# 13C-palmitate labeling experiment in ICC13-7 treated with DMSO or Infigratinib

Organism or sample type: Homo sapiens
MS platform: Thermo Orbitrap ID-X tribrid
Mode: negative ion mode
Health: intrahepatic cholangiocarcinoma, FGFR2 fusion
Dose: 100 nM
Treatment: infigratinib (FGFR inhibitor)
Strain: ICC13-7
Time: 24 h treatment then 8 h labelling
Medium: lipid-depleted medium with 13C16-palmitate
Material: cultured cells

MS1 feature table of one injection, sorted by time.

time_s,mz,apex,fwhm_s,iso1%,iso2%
90,207.069,3.9e5,13,-,-
90,141.924,3.4e5,7,-,-
90,135.945,2.6e5,7,-,-
90,114.934,2.5e5,10,-,-
90,160.936,8.9e4,3,-,-
91,116.928,7.2e5,10,-,-
91,175.043,1.7e5,13,-,-
91,117.929,8.6e4,10,-,-
93,134.895,1.4e6,8,-,-
93,325.176,6.5e5,13,-,-
93,105.000,1.3e5,9,-,-
93,118.927,1.3e5,10,-,-
93,117.928,1.3e5,8,-,-
93,130.086,1.1e5,8,-,-
93,175.046,1.0e5,8,-,-
93,175.043,5.2e5,13,-,-
93,136.892,3.8e5,5,-,-
95,317.139,1.3e6,16,-,-
95,373.169,9.1e5,13,-,-
95,325.194,5.3e5,8,-,-
95,651.376,4.4e5,16,-,-
95,173.606,1.8e5,8,-,-
98,637.360,1.4e6,11,-,-
98,202.075,1.3e6,11,-,-
98,134.895,8.4e5,8,-,-
98,202.081,7.6e5,9,-,-
98,337.184,7.5e5,21,-,-
98,311.157,7.1e5,13,-,-
98,81.297,6.9e5,16,-,-
98,81.296,6.9e5,16,-,-
98,311.154,6.3e5,13,-,-
98,311.182,4.6e5,11,-,-
98,78.043,4.2e5,11,-,-
98,387.185,2.9e5,11,-,-
98,157.086,2.0e5,8,-,-
98,160.951,1.7e5,8,-,-
99,134.895,3.7e5,8,-,-
101,74.288,1.1e6,16,-,-
101,74.289,1.1e6,16,-,-
101,183.011,9.9e5,12,-,-
101,249.150,7.9e5,13,-,-
101,319.137,6.1e5,15,-,-
101,78.043,3.9e5,11,-,-
101,104.046,1.8e5,8,-,-
101,118.934,1.7e5,8,-,-
103,269.122,1.7e6,10,-,-
103,339.163,1.6e6,16,-,-
103,202.075,1.5e6,6,-,-
103,303.106,1.5e6,13,-,-
103,321.153,1.5e6,15,-,-
103,311.132,1.3e6,15,-,-
103,291.106,1.2e6,13,-,-
103,283.101,1.2e6,8,-,-
103,269.085,1.0e6,10,-,-
103,305.122,8.4e5,10,-,-
103,202.082,8.0e5,9,-,-
103,355.195,3.8e5,8,-,-
103,202.086,3.1e5,15,-,-
103,202.084,2.6e5,8,-,-
103,161.914,2.1e5,8,-,-
103,117.929,1.7e5,8,-,-
103,112.051,1.7e5,8,-,-
103,175.040,1.6e5,8,-,-
104,134.895,5.1e5,6,-,-
106,263.075,1.6e6,7,-,-
106,357.138,1.4e6,7,-,-
106,255.070,1.2e6,10,-,-
106,279.106,9.4e5,10,-,-
106,253.090,9.1e5,7,-,-
106,355.158,8.4e5,12,-,-
106,339.127,7.9e5,12,-,-
106,195.139,4.5e5,9,1,-
106,255.124,4.2e5,10,-,-
106,136.892,3.9e5,8,-,-
106,309.171,3.8e5,10,-,-
106,189.104,1.8e5,8,-,-
106,115.076,1.6e5,8,-,-
106,121.029,1.3e5,8,-,-
107,116.929,1.0e6,9,-,-
107,134.895,4.6e5,10,-,-
107,175.043,2.0e5,10,-,-
107,117.929,1.1e5,7,-,-
108,327.127,1.0e6,10,-,-
108,343.158,1.0e6,14,-,-
108,236.105,9.7e5,7,-,-
108,118.993,8.4e5,5,-,-
108,269.139,6.4e5,10,-,-
108,241.217,6.2e5,9,-,-
108,285.207,5.4e5,9,-,-
108,357.174,5.3e5,12,-,-
108,281.139,2.6e5,11,-,-
108,185.082,1.6e5,5,-,-
108,179.071,1.6e5,10,-,-
108,171.103,1.3e5,7,3,-
108,100.986,1.1e5,10,-,-
108,167.108,1.1e5,7,-,-
108,181.054,1.1e5,5,-,-
109,167.038,6.4e5,7,-,-
109,134.895,3.4e5,10,-,-
109,135.895,1.3e5,13,-,-
111,213.186,1.2e6,9,-,-
111,247.043,1.1e6,9,-,-
111,187.007,9.1e5,5,20,-
111,319.228,7.0e5,13,-,-
111,215.093,6.7e5,9,-,-
111,197.155,5.7e5,11,21,-
111,267.160,5.2e5,11,-,-
111,173.118,4.9e5,15,13,-
111,187.134,4.5e5,12,2,-
111,221.155,3.5e5,9,-,-
111,255.160,3.0e5,9,-,-
111,269.212,3.0e5,9,-,-
111,253.145,2.7e5,13,-,-
111,333.207,2.6e5,9,-,-
111,183.103,2.5e5,11,-,-
111,182.010,2.5e5,8,-,-
111,165.092,2.4e5,7,-,-
111,173.607,1.4e5,7,-,-
111,118.927,1.1e5,5,-,-
111,183.139,7.0e5,9,-,-
113,229.145,1.6e6,11,15,-
113,235.043,1.4e6,11,-,-
113,285.171,6.2e5,13,-,-
113,271.228,5.4e5,11,-,-
113,335.223,5.3e5,20,-,-
113,215.002,5.0e5,9,-,-
113,269.049,3.9e5,9,-,-
114,169.123,1.2e6,9,12,-
114,136.892,2.8e5,7,-,-
115,198.088,3.8e5,11,-,-
115,141.924,2.6e5,18,-,-
115,195.030,2.5e5,11,-,-
115,114.934,2.3e5,13,-,-
115,199.134,2.0e5,24,-,-
115,165.023,1.9e5,11,-,-
115,153.014,1.8e5,4,-,-
115,100.986,1.7e5,3,-,-
115,179.035,1.4e5,9,-,-
115,197.082,8.7e4,4,-,-
116,202.078,1.5e5,5,-,-
117,143.071,1.3e5,11,-,-
118,171.141,6.6e5,9,-,-
119,307.053,9.6e5,9,-,-
119,98.956,7.7e5,11,-,-
119,202.084,8.3e4,8,-,-
120,202.080,3.7e5,6,-,-
121,141.092,1.2e6,3,-,-
121,112.986,8.0e5,4,-,-
121,227.129,6.5e5,21,19,-
121,79.957,5.2e5,11,-,-
121,177.092,4.5e5,9,-,-
121,252.948,3.1e5,13,-,-
121,192.049,3.1e5,13,-,-
121,165.019,2.2e5,5,-,-
121,195.030,1.5e5,4,-,-
122,187.098,6.5e5,12,20,-
124,267.197,1.5e6,15,19,-
124,172.991,1.4e6,3,-,-
124,181.123,9.0e5,4,-,-
124,201.113,8.6e5,17,-,-
124,196.025,7.0e5,5,-,-
124,145.087,3.9e5,4,-,-
124,211.134,2.7e5,13,-,-
124,156.022,2.7e5,4,-,-
124,184.083,1.9e5,4,-,-
124,154.026,1.4e6,9,-,-
124,171.139,1.2e6,6,-,-
124,195.139,2.8e5,5,-,-
126,143.109,1.0e6,6,-,-
126,172.991,8.6e5,3,-,-
126,68.996,7.2e5,9,-,-
126,116.907,5.7e5,5,-,-
126,143.110,5.0e5,6,-,-
126,188.039,5.0e5,6,-,-
126,182.046,3.8e5,9,-,-
126,143.110,3.7e5,5,-,-
126,167.108,2.5e5,4,-,-
126,498.289,1.7e5,15,-,-
126,143.111,1.5e5,6,-,-
126,184.083,1.5e5,14,-,-
126,255.160,1.4e5,13,-,-
126,181.018,1.0e5,13,-,-
126,156.067,1.6e5,4,-,-
128,162.894,1.6e6,6,-,-
128,215.165,1.5e6,13,12,-
128,159.103,9.3e5,15,-,-
128,255.033,6.6e5,11,-,-
128,120.901,5.9e5,3,-,-
128,153.020,2.0e5,8,-,-
128,223.098,1.8e5,6,-,-
128,167.130,1.6e5,5,-,-
128,157.125,8.7e4,13,-,-
129,185.028,1.8e5,11,-,-
129,197.082,1.2e5,14,-,-
129,134.896,1.0e5,11,-,-
130,154.026,1.7e6,6,-,-
130,160.897,1.6e6,3,-,-
130,207.012,1.4e6,9,-,-
130,212.075,9.7e5,45,-,-
130,217.108,6.1e5,11,-,-
